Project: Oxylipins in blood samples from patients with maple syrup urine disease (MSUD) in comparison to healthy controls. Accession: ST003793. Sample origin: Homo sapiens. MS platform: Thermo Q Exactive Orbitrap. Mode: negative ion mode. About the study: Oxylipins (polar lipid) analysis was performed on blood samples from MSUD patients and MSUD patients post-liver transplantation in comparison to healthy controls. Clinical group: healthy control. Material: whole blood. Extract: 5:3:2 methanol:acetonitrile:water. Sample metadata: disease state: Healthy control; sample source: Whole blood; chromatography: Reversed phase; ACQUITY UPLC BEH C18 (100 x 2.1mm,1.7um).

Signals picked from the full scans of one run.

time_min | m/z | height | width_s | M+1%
1.12 | 244.120 | 9.6e4 | 21 | -
1.12 | 241.109 | 9.0e4 | 17 | -
1.12 | 449.204 | 7.3e4 | 1 | -
1.12 | 135.019 | 6.5e4 | 3 | -
1.12 | 185.081 | 2.3e5 | 22 | -
1.12 | 257.103 | 1.1e5 | 7 | -
1.12 | 795.292 | 9.7e4 | 4 | -
1.12 | 188.856 | 8.3e4 | 6 | -
1.12 | 167.056 | 8.3e4 | 4 | -
1.12 | 129.059 | 7.2e4 | 3 | -
1.12 | 163.050 | 7.0e4 | 5 | -
1.13 | 191.093 | 3.2e5 | 28 | -
1.13 | 158.118 | 1.2e5 | 2 | -
1.13 | 103.013 | 9.5e4 | 3 | -
1.13 | 273.135 | 7.7e4 | 8 | -
1.14 | 351.998 | 6.0e5 | 81 | -
1.14 | 631.937 | 9.7e4 | 7 | -
1.14 | 118.931 | 7.2e4 | 5 | -
1.14 | 173.117 | 6.6e4 | 4 | -
1.14 | 380.148 | 1.7e5 | 4 | -
1.14 | 187.014 | 1.0e5 | 10 | -
1.14 | 287.952 | 8.3e4 | 4 | -
1.14 | 327.936 | 8.0e4 | 1 | -
1.15 | 604.906 | 3.1e5 | 60 | -
1.15 | 197.042 | 2.5e5 | 12 | -
1.15 | 199.097 | 2.5e5 | 10 | -
1.15 | 196.885 | 2.1e5 | 107 | -
1.15 | 249.005 | 8.6e4 | 5 | -
1.15 | 232.998 | 7.7e4 | 2 | -
1.15 | 227.093 | 7.3e4 | 6 | -
1.15 | 411.983 | 3.8e5 | 47 | -
1.15 | 213.005 | 2.0e5 | 6 | -
1.15 | 532.198 | 1.2e5 | 8 | -
1.15 | 213.998 | 8.8e4 | 5 | -
1.15 | 104.042 | 7.4e4 | 19 | -
1.15 | 185.117 | 7.0e4 | 3 | -
1.15 | 476.208 | 6.7e4 | 5 | -
1.16 | 259.014 | 1.6e5 | 11 | -
1.16 | 508.197 | 1.2e5 | 7 | -
1.16 | 525.236 | 1.2e5 | 5 | -
